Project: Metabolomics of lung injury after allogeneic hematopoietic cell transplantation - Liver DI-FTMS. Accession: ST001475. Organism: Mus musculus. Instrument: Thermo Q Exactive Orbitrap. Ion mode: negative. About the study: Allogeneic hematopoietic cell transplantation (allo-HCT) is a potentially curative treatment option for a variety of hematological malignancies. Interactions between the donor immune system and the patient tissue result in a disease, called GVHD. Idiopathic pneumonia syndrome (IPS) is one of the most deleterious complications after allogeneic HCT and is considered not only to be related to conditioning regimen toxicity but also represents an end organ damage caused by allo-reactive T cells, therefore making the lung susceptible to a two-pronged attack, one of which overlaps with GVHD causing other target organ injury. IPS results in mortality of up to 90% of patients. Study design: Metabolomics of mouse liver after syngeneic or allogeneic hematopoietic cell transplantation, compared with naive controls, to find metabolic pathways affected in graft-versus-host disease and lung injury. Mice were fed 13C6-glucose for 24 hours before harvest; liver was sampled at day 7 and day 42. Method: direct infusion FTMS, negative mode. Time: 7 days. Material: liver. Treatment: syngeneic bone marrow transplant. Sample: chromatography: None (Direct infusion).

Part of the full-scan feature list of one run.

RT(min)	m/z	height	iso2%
6.20	920.758	1.8e5	-
6.20	1250.799	1.7e5	-
6.20	897.734	1.5e5	-
6.20	1354.708	1.4e5	-
6.20	902.759	1.4e5	85
6.20	829.594	1.4e5	-
6.20	1516.778	1.2e5	-
6.20	873.581	1.1e5	-
6.20	903.763	1.1e5	-
6.20	1416.785	9.7e4	-
6.20	655.509	9.7e4	-
6.20	1158.929	9.3e4	-
6.20	791.521	8.2e4	-
6.20	851.661	8.1e4	-
6.20	1084.814	8.1e4	-
6.29	202.079	7.6e6	-
6.29	894.734	4.0e5	-
6.29	328.968	2.3e5	-
6.29	1450.786	2.1e5	-
6.29	923.763	1.6e5	-
6.29	905.334	1.3e5	-
6.29	898.755	1.3e5	-
6.29	925.765	1.2e5	-
6.29	921.329	1.2e5	-
6.38	203.080	2.1e5	-
6.38	416.962	1.7e5	-
6.57	220.085	5.8e3	-
6.57	1015.915	4.7e2	-
6.57	745.825	4.2e2	-
6.57	817.741	4.0e2	-
6.57	725.819	3.7e2	-
6.57	251.979	2.7e2	-
6.57	202.086	2.5e2	-
6.67	231.069	3.9e3	-
6.67	250.982	6.9e2	-
6.67	202.072	4.8e2	-
6.67	333.983	4.6e2	-
6.67	1200.946	3.6e2	-
6.76	219.072	9.4e2	-
6.76	727.792	4.7e2	-
6.76	202.070	3.8e2	-
6.76	557.598	3.6e2	-
6.76	195.003	3.1e2	-
6.76	849.930	2.9e2	-
6.86	203.082	1.0e5	-
6.86	1201.233	8.3e2	-
6.86	1201.312	5.6e2	-
6.86	193.981	3.7e2	-
6.86	627.845	3.4e2	-
6.86	949.219	3.2e2	-
6.86	1569.063	3.1e2	-
6.96	219.082	3.9e4	-
6.96	201.071	2.0e4	-
6.96	1201.354	8.0e2	-
6.96	1201.277	7.9e2	-
6.96	1201.342	7.8e2	-
6.96	1201.198	6.1e2	-
6.96	645.813	5.7e2	-
6.96	1528.862	5.2e2	-
6.96	228.077	4.8e2	-
6.96	1569.026	4.1e2	-
6.96	949.192	4.0e2	-
6.96	783.799	3.8e2	-
6.96	248.048	3.1e2	-
6.96	733.783	2.9e2	-
6.96	454.951	2.7e2	-
6.96	1569.103	2.6e2	-
7.06	784.760	4.5e2	-
7.06	898.923	3.9e2	-
7.06	707.810	3.6e2	-
7.06	1162.907	3.0e2	-
7.16	1201.368	7.9e2	-
7.16	810.930	3.0e2	-
7.16	459.960	2.7e2	-
7.25	202.079	6.1e5	-
7.25	779.805	3.8e2	-
7.25	621.789	3.3e2	-
7.35	1201.449	1.2e3	-
7.35	1201.417	1.1e3	-
7.35	1201.396	8.5e2	-
7.35	1201.434	5.6e2	-
7.35	1181.900	4.3e2	-
7.35	269.981	3.4e2	-
7.35	616.843	2.9e2	-
7.45	216.082	7.4e4	-
7.45	203.086	2.0e3	-
7.45	277.980	1.2e3	-
7.45	219.072	8.4e2	-
7.45	1201.702	6.5e2	-
7.45	1201.738	6.3e2	-
7.45	218.089	6.1e2	-
7.45	1569.522	5.4e2	-
7.45	811.774	4.4e2	-
7.45	597.951	3.7e2	-
7.45	455.090	3.2e2	-
7.45	949.492	3.1e2	-
7.45	455.059	3.0e2	-
7.45	202.072	2.4e2	-
7.55	1201.673	6.8e2	-
7.55	1569.497	4.7e2	-
7.55	202.087	4.7e2	-
7.55	233.056	4.5e2	-
7.55	949.434	4.4e2	-
7.55	949.396	4.2e2	-
7.55	257.103	4.2e2	-
7.55	193.981	3.4e2	-
7.55	208.053	2.5e2	-
7.65	1201.710	6.7e2	-
7.65	1201.486	6.1e2	-
7.65	949.509	4.6e2	-
7.65	695.810	4.0e2	-
7.65	795.803	3.9e2	-
7.65	1569.565	3.9e2	-
7.65	949.405	3.4e2	-
7.65	1131.904	3.4e2	-
7.65	1413.878	3.3e2	-
7.65	455.094	3.2e2	-
7.74	288.979	4.3e3	-
7.74	1201.874	7.4e2	-
7.74	221.088	5.2e2	-
7.74	455.124	4.8e2	-
7.74	992.910	3.7e2	-
7.74	710.936	3.6e2	-
7.74	233.061	3.5e2	-
7.84	203.082	9.9e4	-
7.84	216.082	7.6e4	-
7.84	1201.862	7.9e2	-
7.84	455.069	4.2e2	-
7.84	1462.870	4.0e2	-
7.84	665.819	3.8e2	-
7.84	701.777	3.7e2	-
7.84	649.802	3.5e2	-
7.84	1569.590	3.5e2	-
7.84	635.642	3.1e2	-
7.84	949.501	3.0e2	-
7.94	197.976	3.3e3	-
8.04	1201.826	7.3e2	-
8.04	747.840	4.3e2	-
8.04	949.527	3.9e2	-
8.04	1569.703	3.7e2	-
8.04	205.089	3.7e2	-
8.04	455.123	3.3e2	-
8.04	455.073	3.1e2	-
8.04	807.780	3.0e2	-
8.14	1201.691	5.9e2	-
8.14	1170.333	3.7e2	-
8.14	270.972	2.8e2	-
8.23	328.968	1.9e4	-
8.23	227.074	1.7e3	-
8.23	1201.779	1.4e3	-
8.23	1201.758	8.2e2	-
8.23	1201.804	6.8e2	-
8.23	1201.719	5.9e2	-
8.23	1201.742	5.9e2	-
8.23	1569.723	5.4e2	-
8.23	1201.645	5.3e2	-
8.23	769.140	4.1e2	-
8.23	1569.664	4.0e2	-
8.23	949.544	3.8e2	-
8.23	635.636	3.6e2	-
8.23	949.534	3.6e2	-
8.23	635.618	2.9e2	-
8.33	288.979	4.0e3	-
8.33	250.982	9.7e2	-
8.33	1201.833	8.1e2	-
8.33	1201.772	6.7e2	-
8.33	1569.618	6.0e2	-
8.33	1569.639	5.4e2	-
8.33	455.104	5.1e2	-
8.33	949.519	3.6e2	-
8.33	455.092	3.4e2	-
8.33	455.078	3.0e2	-
8.33	1062.913	3.0e2	-
8.33	201.083	2.7e2	-
8.33	661.943	2.5e2	-
8.43	231.069	4.2e3	-
8.43	1201.592	1.4e3	-
8.43	1162.906	4.4e2	-
8.43	711.780	4.3e2	-
8.43	316.968	4.2e2	-
8.43	713.819	3.6e2	-
8.43	327.977	3.4e2	-
8.43	196.984	3.0e2	-
8.53	202.079	6.1e5	-
8.53	683.786	4.0e2	-
8.53	220.975	3.1e2	-
8.53	195.003	2.8e2	-
8.62	700.802	3.5e2	-
8.62	310.977	2.5e2	-
8.72	217.066	9.2e4	-
8.72	1478.865	4.4e2	-
8.72	627.845	4.4e2	-
8.72	187.240	2.8e2	-
8.82	1202.142	7.2e2	-
8.82	544.950	4.4e2	-
8.82	447.960	4.2e2	-
8.82	744.813	3.4e2	-
8.92	288.979	4.2e3	-
8.92	1202.250	8.9e2	-
8.92	1202.263	7.5e2	-
8.92	1202.232	6.3e2	-
8.92	233.061	3.9e2	-
8.92	351.973	3.2e2	-
9.02	1202.178	8.0e2	-
9.02	1202.273	7.3e2	-
9.02	1202.161	5.8e2	-
9.02	929.922	3.5e2	-
9.02	725.819	3.4e2	-
9.02	949.907	3.4e2	-
9.02	455.227	3.1e2	-
9.11	1201.987	6.9e2	-
9.11	1201.945	4.8e2	-
9.11	1181.900	3.1e2	-
9.11	455.204	3.0e2	-
9.11	557.597	3.0e2	-
9.21	1202.056	9.7e2	-
9.21	1201.976	8.6e2	-
9.21	204.069	7.7e2	-
9.21	1202.064	7.2e2	-
9.21	1570.031	4.6e2	-
9.21	683.786	3.8e2	-
9.21	861.770	3.8e2	-
9.21	1569.941	3.6e2	-
9.21	817.741	3.4e2	-
9.21	709.783	3.2e2	-
9.21	455.221	3.1e2	-
9.21	455.185	2.6e2	-
9.31	203.086	1.8e3	-
9.31	1202.132	6.4e2	-
9.31	1569.984	5.1e2	-
9.31	1202.151	5.1e2	-
9.31	849.930	4.3e2	-
9.31	455.267	3.5e2	-
9.31	455.269	3.1e2	-
9.31	779.804	2.8e2	-
9.41	216.082	7.2e4	-
9.41	218.074	6.7e3	-
9.41	219.073	7.7e2	-
9.41	1202.076	7.5e2	-
9.41	1201.876	4.7e2	-
9.41	1201.698	3.7e2	-
9.41	270.972	2.5e2	-
9.51	1201.840	8.5e2	-
9.51	1201.862	6.9e2	-
9.51	272.984	4.0e2	-
9.51	514.960	3.8e2	-
9.51	949.685	2.9e2	-
9.60	216.082	7.6e4	-
9.60	1201.889	1.1e3	-
9.60	1201.774	7.4e2	-
9.60	1201.851	6.1e2	-
9.60	1569.774	5.5e2	-
9.60	1201.916	5.1e2	-
9.60	215.050	4.4e2	-
9.60	497.957	3.0e2	-
9.60	635.711	2.9e2	-
9.70	616.842	3.4e2	-
9.80	246.064	2.9e2	-
9.80	726.931	2.9e2	-
9.80	747.840	2.6e2	-
9.80	187.241	2.2e2	-
9.90	203.086	2.6e3	-
9.90	691.815	4.0e2	-
10.09	219.082	4.0e4	-
